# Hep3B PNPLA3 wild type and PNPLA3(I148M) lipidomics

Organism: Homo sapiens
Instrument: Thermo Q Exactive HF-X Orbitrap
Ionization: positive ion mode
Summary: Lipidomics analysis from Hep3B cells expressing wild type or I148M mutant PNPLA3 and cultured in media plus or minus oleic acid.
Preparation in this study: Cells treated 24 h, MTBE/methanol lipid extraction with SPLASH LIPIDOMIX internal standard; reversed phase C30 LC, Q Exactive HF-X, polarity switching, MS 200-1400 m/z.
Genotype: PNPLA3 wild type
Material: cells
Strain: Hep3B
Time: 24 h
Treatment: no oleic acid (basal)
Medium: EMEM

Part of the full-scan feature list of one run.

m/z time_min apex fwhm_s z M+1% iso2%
720.553 11.72 1.7e8 11 1 44 11
838.559 11.72 5.2e7 9 1 54 14
775.594 11.76 1.5e7 18 1 40 12
753.613 11.79 7.9e8 12 1 46 12
752.607 11.79 4.9e7 12 - - -
778.538 11.79 1.4e7 8 1 54 -
754.537 11.80 1.4e7 12 1 44 -
788.543 11.83 1.9e7 11 1 49 18
834.600 11.85 2.9e7 16 1 53 -
784.584 11.86 6.0e8 15 1 48 14
1530.147 11.86 7.8e6 10 1 75 40
808.584 11.88 1.5e8 15 1 52 -
806.567 11.88 1.5e7 59 - - -
746.569 11.89 6.3e8 16 1 46 12
711.566 11.93 1.9e7 8 1 45 11
810.599 11.95 1.6e8 20 1 53 14
1073.307 11.95 1.0e7 8 1 95 58
1072.307 11.95 9.1e6 8 - - -
792.552 11.96 2.2e7 13 - - -
742.538 11.98 8.1e7 9 1 45 12
774.591 11.98 2.2e7 28 - - -
766.538 12.02 2.9e8 9 1 47 -
772.585 12.02 1.6e8 28 1 47 -
906.606 12.02 2.6e7 6 1 48 16
629.550 12.02 2.2e7 6 1 43 10
625.519 12.02 1.4e7 9 1 42 -
889.579 12.02 8.2e6 6 1 62 20
704.522 12.03 2.8e7 10 1 45 -
793.556 12.05 1.1e7 12 - - -
768.551 12.06 1.0e8 11 1 44 13
730.538 12.09 4.2e7 10 1 41 -
796.584 12.11 3.5e7 15 1 47 -
822.600 12.11 1.2e7 18 1 53 -
684.203 12.12 4.4e7 7 1 65 50
780.553 12.16 2.6e7 11 1 47 -
754.538 12.18 8.2e7 7 1 47 -
520.509 12.18 5.8e7 8 1 36 7
538.519 12.18 4.7e7 8 1 37 8
560.501 12.19 2.0e7 9 1 41 6
750.543 12.21 1.0e7 9 1 46 11
